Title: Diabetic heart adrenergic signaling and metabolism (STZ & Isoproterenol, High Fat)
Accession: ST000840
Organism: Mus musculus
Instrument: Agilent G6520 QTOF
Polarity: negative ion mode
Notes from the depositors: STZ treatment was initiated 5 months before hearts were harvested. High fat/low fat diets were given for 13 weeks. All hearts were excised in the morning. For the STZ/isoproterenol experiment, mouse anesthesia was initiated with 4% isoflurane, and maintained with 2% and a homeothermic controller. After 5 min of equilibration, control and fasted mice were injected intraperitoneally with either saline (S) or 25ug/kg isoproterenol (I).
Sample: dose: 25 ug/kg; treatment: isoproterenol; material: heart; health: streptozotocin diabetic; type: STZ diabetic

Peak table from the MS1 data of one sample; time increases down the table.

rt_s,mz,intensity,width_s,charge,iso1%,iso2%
1645,134.887,1.1e3,50,-,-,-
1645,381.216,9.0e2,11,-,-,-
1646,579.058,2.7e3,14,1,55,60
1646,485.069,1.7e3,15,1,37,-
1646,593.111,1.5e3,18,1,58,75
1646,546.085,8.0e2,15,-,-,-
1647,595.297,2.6e3,15,1,45,-
1647,461.735,2.4e3,30,2,50,-
1647,487.065,2.3e3,15,-,-,-
1647,539.126,9.6e2,14,-,-,-
1647,463.105,9.4e2,12,-,-,-
1647,945.460,9.2e2,17,-,-,-
1648,339.186,1.8e3,9,1,37,-
1649,351.206,1.3e3,10,-,-,-
1649,435.248,8.3e2,8,-,-,-
1650,321.197,1.5e3,10,-,-,-
1651,556.306,1.3e3,11,-,-,-
1651,945.466,9.7e2,17,1,60,50
1651,596.302,8.4e2,8,-,-,-
1652,269.236,1.5e3,18,1,24,-
1652,395.237,1.2e3,20,-,-,-
1653,395.233,1.3e3,8,-,-,-
1653,396.849,8.1e2,37,-,-,-
1654,214.906,9.7e2,26,-,-,-
1654,1121.987,9.4e2,385,-,-,-
1655,480.955,9.2e2,49,-,-,-
1656,653.074,1.1e3,22,-,-,-
1656,462.250,9.4e2,15,-,-,-
1656,176.889,8.3e2,32,-,-,-
1657,194.900,3.2e3,75,-,-,-
1657,262.996,1.5e3,64,-,-,-
1658,559.452,1.3e3,10,1,48,-
1658,557.438,1.3e3,46,-,-,-
1658,776.522,1.3e3,11,-,-,-
1659,311.157,1.5e3,31,-,-,-
1659,367.225,1.1e3,14,-,-,-
1659,325.016,9.6e2,26,-,-,-
1660,312.897,1.1e3,44,-,-,-
1661,289.046,8.8e2,21,-,-,-
1662,667.127,8.4e2,16,-,-,-
1663,444.115,8.4e2,25,-,-,-
1664,433.278,1.0e3,41,-,-,-
1664,866.547,9.2e2,26,-,-,-
1665,393.228,3.8e3,19,1,28,-
1665,559.454,1.5e3,33,-,-,-
1665,679.138,8.8e2,20,-,-,-
1666,518.133,1.5e3,20,-,-,-
1668,479.159,3.7e3,18,1,50,25
1668,461.246,2.1e3,9,-,-,-
1669,176.037,1.3e3,109,-,-,-
1669,949.491,1.2e3,32,1,59,-
1669,327.216,1.1e3,5,-,-,-
1670,437.253,1.2e3,19,-,-,-
1670,818.545,1.2e3,19,-,-,-
1670,792.544,1.0e3,6,-,-,-
1671,445.219,1.0e3,19,-,-,-
1671,157.114,8.1e2,18,-,-,-
1672,791.540,8.5e2,33,-,-,-
1673,911.537,2.7e3,63,1,54,-
1673,660.180,1.4e3,24,1,45,-
1673,592.342,8.6e2,13,-,-,-
1674,820.438,9.4e2,32,-,-,-
1674,973.492,8.3e2,36,-,-,-
1674,197.798,8.0e2,26,-,-,-
1675,419.242,1.0e3,28,-,-,-
1676,480.292,1.1e3,19,-,-,-
1678,693.950,1.0e3,171,-,-,-
1679,765.500,1.2e3,34,-,-,-
1679,520.095,1.2e3,63,-,-,-
1681,857.488,1.7e3,88,-,-,-
1682,288.902,8.2e2,6,-,-,-
1683,285.087,9.9e2,23,-,-,-
1684,773.130,3.1e3,33,1,71,62
1684,623.329,1.9e3,23,1,36,-
1684,592.349,1.0e3,8,-,-,-
1684,197.799,8.0e2,46,-,-,-
1685,749.501,1.5e3,111,-,-,-
1685,579.116,1.1e3,22,-,-,-
1686,577.117,1.5e3,25,-,-,-
1686,462.242,1.3e3,35,-,-,-
1686,289.050,1.1e3,29,-,-,-
1686,593.348,8.6e2,16,-,-,-
1687,575.101,1.3e3,23,-,-,-
1687,406.143,8.3e2,10,-,-,-
1687,971.476,8.1e2,24,1,74,-
1688,681.136,1.3e3,42,-,-,-
1688,776.130,1.2e3,27,-,-,-
1688,284.259,8.8e2,9,-,-,-
1688,780.469,8.1e2,11,-,-,-
1689,775.521,3.4e3,95,-,-,-
1689,802.532,1.1e3,56,-,-,-
1689,820.542,9.0e2,7,-,-,-
1690,437.258,8.4e2,6,-,-,-
1691,925.492,3.6e3,34,-,-,-
1691,591.152,1.1e3,22,1,54,-
1691,406.148,9.6e2,8,-,-,-
1691,465.284,8.7e2,17,-,-,-
1692,590.155,1.0e3,14,-,-,-
1694,589.150,1.6e3,26,-,-,-
1694,259.911,9.0e2,47,-,-,-
1695,926.497,1.9e3,35,1,43,-
1695,553.178,1.3e3,20,1,51,-
1696,856.485,3.2e3,84,-,-,-
1696,391.274,2.5e3,87,-,-,-
1696,679.136,1.3e3,40,-,-,-
1698,247.035,1.0e3,29,-,-,-
1698,872.498,8.9e2,13,-,-,-
1699,392.276,9.0e2,27,-,-,-
1700,461.246,1.6e3,10,-,-,-
1702,791.551,1.3e3,33,-,-,-
1702,593.348,9.3e2,72,-,-,-
1703,1186.704,2.3e3,113,-,-,-
1704,463.129,9.5e2,19,1,44,-
1705,698.156,1.2e3,20,-,-,-
1706,1187.713,2.0e3,110,-,-,-
1707,765.512,1.3e3,11,-,-,-
1707,194.898,1.3e3,5,-,-,-
1707,866.557,1.0e3,19,-,-,-
1707,177.031,8.3e2,15,-,-,-
1708,461.239,1.6e3,17,-,-,-
1709,923.479,3.6e3,28,-,-,-
1709,780.474,1.1e3,24,-,-,-
1709,282.242,8.1e2,44,-,-,-
1710,442.120,1.2e3,83,-,-,-
1710,461.735,9.1e2,24,-,-,-
1710,866.549,9.0e2,11,-,-,-
1710,872.509,8.2e2,15,-,-,-
1710,699.149,8.0e2,12,-,-,-
1711,1185.699,2.9e3,199,-,-,-
1711,262.995,1.5e3,18,-,-,-
1711,445.212,9.0e2,16,-,-,-
1712,924.485,1.9e3,30,-,-,-
1716,465.109,1.6e3,59,1,34,-
1717,325.020,1.1e3,126,-,-,-
1718,1188.718,1.0e3,118,1,52,-
1719,784.465,1.2e3,66,-,-,-
1719,289.047,1.1e3,107,-,-,-
1719,369.228,1.0e3,58,-,-,-
1720,367.231,2.4e3,73,-,-,-
1720,316.868,8.3e2,25,-,-,-
1722,331.255,4.6e3,70,1,26,9
1723,659.178,3.6e3,28,1,54,31
1723,698.153,1.5e3,36,-,-,-
1723,820.543,1.2e3,26,-,-,-
1724,820.443,1.1e3,37,-,-,-
1725,819.547,1.1e3,74,-,-,-
1726,907.236,8.2e2,33,-,-,-
1726,965.983,8.0e2,8,-,-,-
1727,592.343,1.3e3,161,-,-,-
1727,766.511,8.5e2,39,-,-,-
1728,327.221,1.2e3,34,-,-,-
1728,280.969,8.1e2,11,-,-,-
1729,194.897,8.5e2,5,-,-,-
1730,176.037,1.2e3,14,-,-,-
1730,793.539,9.3e2,58,-,-,-
1731,709.205,1.9e3,38,-,-,-
1731,592.848,1.1e3,19,-,-,-
1732,521.095,1.0e3,18,-,-,-
1732,280.972,8.0e2,81,-,-,-
1733,265.137,1.0e3,49,-,-,-
1733,422.219,8.3e2,5,-,-,-
1734,820.544,1.4e3,7,-,-,-
1734,846.486,1.1e3,56,-,-,-
1734,853.247,8.7e2,42,-,-,-
1734,284.256,8.4e2,14,-,-,-
1734,768.520,8.0e2,24,-,-,-
1735,443.228,1.0e3,50,-,-,-
1735,445.211,8.6e2,14,-,-,-
1736,673.231,1.4e3,25,1,50,-
1736,710.208,1.3e3,35,-,-,-
1736,146.021,8.8e2,46,-,-,-
1737,711.204,1.2e3,27,-,-,-
1737,521.090,8.9e2,9,-,-,-
1737,120.031,8.0e2,218,-,-,-
1738,832.266,1.2e3,9,-,-,-
1738,777.495,9.9e2,10,-,-,-
1740,802.525,1.4e3,110,-,-,-
1741,422.217,8.8e2,8,-,-,-
1742,176.038,1.3e3,13,-,-,-
1743,176.036,1.2e3,12,-,-,-
1743,820.441,1.1e3,6,1,66,-
1743,780.478,9.6e2,19,-,-,-
1745,866.548,1.2e3,34,1,35,-
1745,330.278,9.2e2,77,-,-,-
1746,791.535,1.7e3,12,-,-,-
1750,820.523,1.7e3,6,-,-,-
1751,872.534,9.8e2,18,-,-,-
1752,248.962,1.2e3,48,-,-,-
1752,833.252,8.0e2,11,-,-,-
1753,865.551,3.4e3,180,-,-,-
1753,644.483,1.3e3,127,1,48,-
1753,275.096,9.5e2,76,-,-,-
1755,380.960,8.0e2,9,-,-,-
1756,208.926,8.2e2,32,-,-,-
1757,389.294,1.2e3,48,-,-,-
1758,336.888,8.3e2,7,-,-,-
1759,766.517,8.5e2,27,-,-,-
1759,227.190,8.1e2,6,-,-,-
1760,769.475,9.1e2,24,-,-,-
1763,765.504,1.9e3,85,-,-,-
1763,232.913,1.4e3,63,-,-,-
1763,208.062,8.3e2,69,-,-,-
1765,789.969,8.7e2,24,-,-,-
1765,777.445,8.0e2,22,-,-,-
1766,593.350,8.7e2,32,-,-,-
1766,616.335,8.2e2,8,-,-,-
1767,247.034,9.8e2,26,-,-,-
1769,176.037,1.6e3,175,-,-,-
1769,211.069,1.4e3,24,-,-,-
1769,285.087,9.9e2,43,-,-,-
1769,784.467,8.0e2,20,-,-,-
1770,780.468,1.2e3,24,-,-,-
1772,769.474,1.0e3,16,-,-,-
1772,380.961,8.5e2,94,-,-,-
1773,849.520,2.0e3,78,-,-,-
1774,282.240,9.0e2,36,-,-,-
1774,430.958,8.7e2,51,-,-,-
1774,259.912,8.6e2,41,-,-,-
1777,257.913,1.4e3,59,-,-,-
1777,241.207,9.0e2,14,-,-,-
1778,848.517,3.7e3,69,-,-,-
1779,850.521,8.3e2,70,-,-,-
1781,791.542,2.0e3,76,-,-,-
1781,796.289,9.3e2,21,-,-,-
1782,329.274,2.5e3,70,-,-,-
1784,831.258,4.3e3,55,-,-,-
1785,890.539,1.9e3,82,-,-,-
1785,389.294,1.3e3,30,-,-,-
1785,813.510,8.1e2,29,-,-,-
1786,830.261,3.9e3,56,-,-,-
1786,673.457,1.1e3,38,-,-,-
1787,832.260,2.4e3,56,1,47,-
1787,616.842,9.0e2,7,2,55,-
1788,723.482,1.0e3,45,-,-,-
1789,805.484,8.5e2,27,-,-,-
1789,803.535,8.0e2,10,-,-,-
1790,837.519,3.9e3,93,-,-,-
1790,769.486,8.9e2,32,1,77,-
1791,738.475,1.2e3,23,-,-,-
1793,832.553,3.4e3,177,-,-,-
1793,938.972,1.1e3,245,-,-,-
1795,791.532,1.7e3,7,-,-,-
1796,796.282,8.8e2,10,-,-,-
1796,722.486,8.3e2,91,-,-,-
1797,812.509,3.3e3,68,-,-,-
1797,959.946,1.3e3,249,-,-,-
1797,256.226,1.3e3,175,-,-,-
1797,700.478,9.1e2,107,-,-,-
1798,846.501,1.6e3,23,-,-,-
1798,211.070,1.5e3,52,-,-,-
1799,247.034,9.0e2,11,-,-,-
1800,146.021,1.1e3,33,-,-,-
1800,592.852,8.4e2,13,-,-,-
1801,833.556,2.2e3,171,-,-,-
1804,233.033,8.1e2,13,-,-,-
1805,391.273,9.9e2,82,-,-,-
1806,779.464,2.4e3,159,-,-,-
1806,788.737,8.6e2,8,-,-,-
1807,896.566,4.7e3,201,-,-,-
1808,791.537,1.6e3,31,-,-,-
1809,846.516,1.6e3,10,-,-,-
1810,275.096,1.2e3,69,-,-,-
1810,112.045,1.0e3,73,-,-,-
1810,770.494,9.0e2,10,-,-,-
1810,801.444,8.0e2,19,-,-,-
1811,465.110,1.3e3,70,-,-,-
1813,872.539,1.7e3,60,-,-,-
1813,769.487,1.1e3,26,-,-,-
1813,991.922,8.7e2,55,-,-,-
1816,899.537,2.4e3,61,1,59,-
1816,819.541,2.4e3,82,-,-,-
1816,259.910,8.1e2,77,-,-,-
1817,644.490,9.4e2,6,-,-,-
1818,780.476,1.3e3,22,1,44,-
1818,889.224,8.7e2,61,-,-,-
1819,592.845,1.0e3,26,1,45,-
1820,670.518,8.2e2,31,-,-,-
1822,247.035,8.5e2,18,-,-,-
1824,422.215,8.5e2,87,-,-,-
1825,284.256,8.3e2,65,-,-,-
1828,791.524,1.3e3,8,-,-,-
1828,232.912,1.1e3,22,-,-,-
1829,289.048,1.1e3,120,-,-,-
1829,593.350,8.4e2,44,-,-,-
1829,903.278,8.1e2,27,-,-,-
1830,802.527,9.6e2,27,-,-,-
1830,232.989,8.6e2,12,-,-,-
1830,285.087,9.0e2,40,-,-,-
1830,120.033,8.1e2,24,-,-,-
1831,248.963,1.2e3,82,-,-,-
1831,834.520,1.2e3,24,-,-,-
1833,136.929,1.2e3,15,-,-,-
1835,198.944,1.3e3,51,-,-,-
1835,745.478,9.6e2,19,-,-,-
1836,407.142,8.8e2,34,-,-,-
1837,442.119,1.1e3,68,-,-,-
1837,232.914,1.1e3,74,-,-,-
1837,808.539,1.1e3,31,-,-,-
1838,791.531,1.3e3,52,-,-,-
1841,826.522,8.1e2,49,-,-,-
1842,670.524,8.5e2,14,-,-,-
1842,407.138,8.2e2,6,-,-,-
1845,465.112,1.3e3,139,-,-,-
1845,745.484,8.8e2,6,-,-,-
1845,809.544,8.6e2,31,-,-,-
1845,793.282,8.3e2,31,-,-,-
1845,177.033,8.1e2,70,-,-,-
1847,824.518,3.5e3,68,-,-,-
1848,914.556,9.9e2,60,1,43,-
1849,1025.334,8.6e2,27,-,-,-
1850,769.504,1.5e3,76,-,-,-
1850,247.035,1.0e3,23,-,-,-
1852,380.966,9.6e2,9,-,-,-
1853,834.513,9.3e2,9,-,-,-
1853,407.143,8.4e2,28,-,-,-
1854,913.552,1.7e3,67,-,-,-
1854,316.868,8.4e2,76,-,-,-
1854,733.514,8.2e2,25,-,-,-
1856,745.472,9.2e2,11,-,-,-
1857,768.507,2.9e3,140,-,-,-
1857,809.552,1.2e3,27,-,-,-
1857,442.121,1.1e3,29,-,-,-
1860,792.543,3.5e3,199,1,57,-
1860,673.459,2.3e3,157,-,-,-
1860,325.019,8.3e2,64,-,-,-
1863,819.565,2.6e3,141,-,-,-
1863,758.543,2.1e3,152,-,-,-
1863,136.929,1.4e3,19,-,-,-
1864,825.522,1.9e3,68,-,-,-
1864,227.191,1.2e3,54,-,-,-
1864,751.504,8.9e2,10,-,-,-
1865,247.037,1.1e3,16,-,-,-
1868,770.507,1.3e3,100,1,49,-
1868,211.072,1.3e3,9,-,-,-
1868,802.543,1.1e3,70,-,-,-
1868,834.524,8.7e2,14,-,-,-
1869,795.531,4.6e3,158,1,63,-
1870,732.512,1.4e3,81,-,-,-
1871,791.521,8.9e2,8,-,-,-
1873,744.530,9.0e2,125,-,-,-
1874,809.559,1.3e3,22,-,-,-
1874,684.578,8.2e2,28,-,-,-
1875,330.966,8.2e2,17,-,-,-
1875,751.514,8.1e2,12,-,-,-
1876,407.139,8.5e2,9,-,-,-
1878,878.562,8.1e2,70,-,-,-
1879,777.518,8.0e2,10,-,-,-
1880,695.442,8.0e2,77,-,-,-
1881,745.457,1.1e3,31,-,-,-
1882,780.519,8.6e2,29,-,-,-
1883,198.946,1.1e3,48,-,-,-
1884,701.484,8.7e2,10,-,-,-
1884,991.923,8.4e2,100,-,-,-
1885,674.464,1.3e3,121,-,-,-
1885,586.477,8.7e2,85,-,-,-
1888,275.094,8.8e2,8,-,-,-
1890,1112.953,1.3e3,470,-,-,-
1891,700.483,1.7e3,224,-,-,-
1892,711.917,8.6e2,235,-,-,-
1894,759.537,1.1e3,24,-,-,-
1894,658.554,9.4e2,101,1,45,-
1898,739.486,3.0e3,95,-,-,-
1898,198.944,1.3e3,7,-,-,-
1899,248.962,1.3e3,113,-,-,-
1899,479.161,8.5e2,50,-,-,-
1900,797.522,1.2e3,131,-,-,-
1900,682.567,8.4e2,159,-,-,-
1901,959.945,1.3e3,112,-,-,-
1901,233.035,9.0e2,19,-,-,-
1902,812.518,3.5e3,97,-,-,-
1902,805.457,1.1e3,83,-,-,-
1902,391.274,8.3e2,57,-,-,-
1902,1121.987,8.1e2,216,-,-,-
1903,728.507,8.6e2,106,-,-,-
1904,769.510,1.3e3,63,-,-,-
1904,878.565,9.8e2,52,1,61,44
1906,198.946,1.1e3,24,-,-,-
1907,1024.335,1.1e3,90,1,98,66
1909,233.033,8.6e2,20,-,-,-
1911,284.255,8.6e2,42,-,-,-
1912,247.038,1.1e3,39,-,-,-
1913,211.070,1.6e3,180,-,-,-
1913,407.143,1.1e3,82,-,-,-
1913,814.520,1.0e3,51,-,-,-
1914,198.943,1.0e3,8,-,-,-
1914,275.096,9.2e2,48,-,-,-
1915,804.452,1.9e3,93,-,-,-
1915,1023.331,1.4e3,88,-,-,-
1915,778.522,1.1e3,44,-,-,-
1916,232.991,8.6e2,30,-,-,-
1916,702.484,8.1e2,103,-,-,-
1917,303.223,9.7e2,10,-,-,-
1919,777.511,9.4e2,33,-,-,-
1919,282.243,8.0e2,13,-,-,-
1920,406.143,2.3e3,301,-,-,-
1920,789.500,8.6e2,6,-,-,-
1921,329.239,1.3e3,28,-,-,-
1922,813.520,1.8e3,97,-,-,-
1922,807.460,8.3e2,26,-,-,-
1923,327.220,1.7e3,119,-,-,-
